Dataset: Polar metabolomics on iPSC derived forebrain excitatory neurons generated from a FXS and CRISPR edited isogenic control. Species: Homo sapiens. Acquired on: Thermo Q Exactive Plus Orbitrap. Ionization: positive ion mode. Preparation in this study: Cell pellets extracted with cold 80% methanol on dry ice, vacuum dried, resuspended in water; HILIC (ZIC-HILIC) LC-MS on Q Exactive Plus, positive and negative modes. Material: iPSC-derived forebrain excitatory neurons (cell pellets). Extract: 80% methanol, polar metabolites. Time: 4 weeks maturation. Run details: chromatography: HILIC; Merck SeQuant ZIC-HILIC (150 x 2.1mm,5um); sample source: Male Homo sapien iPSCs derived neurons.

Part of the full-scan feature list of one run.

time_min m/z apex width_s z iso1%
14.65 235.080 1.8e4 9 - -
14.67 198.007 2.6e4 20 - -
14.67 140.069 2.0e4 31 - -
14.69 326.280 3.2e4 49 - -
14.69 276.975 3.0e4 100 - -
14.69 299.949 2.2e4 33 - -
14.69 203.107 1.8e4 17 - -
14.72 146.980 3.2e5 9 - -
14.72 107.061 2.3e4 60 - -
14.74 251.200 2.5e4 44 - -
14.74 105.074 2.4e4 70 - -
14.74 153.066 2.1e4 16 - -
14.77 126.103 2.2e4 9 - -
14.77 228.196 2.1e4 23 - -
14.77 244.902 2.0e4 23 - -
14.77 185.128 2.0e4 13 - -
14.77 241.216 1.8e4 16 - -
14.79 100.112 4.5e5 13 - -
14.79 236.995 2.5e4 76 - -
14.79 165.102 2.5e4 45 - -
14.79 164.107 2.4e4 39 - -
14.79 187.108 2.2e4 48 - -
14.79 138.103 2.0e4 10 - -
14.79 116.127 2.0e4 10 - -
14.79 118.079 1.6e4 15 - -
14.81 147.065 3.2e4 94 - -
14.81 120.092 2.9e4 19 - -
14.81 140.021 2.7e4 23 - -
14.81 103.956 2.6e4 9 - -
14.81 116.073 1.9e4 13 - -
14.84 118.082 6.6e4 68 - -
14.84 209.165 2.0e4 20 - -
14.84 97.085 1.9e4 12 - -
14.84 181.097 1.9e4 22 - -
14.86 149.023 3.8e5 350 - -
14.86 194.137 2.7e4 33 - -
14.86 118.074 2.7e4 84 - -
14.86 144.985 1.7e4 36 - -
14.86 84.064 1.6e4 13 - -
14.89 145.108 2.2e4 10 - -
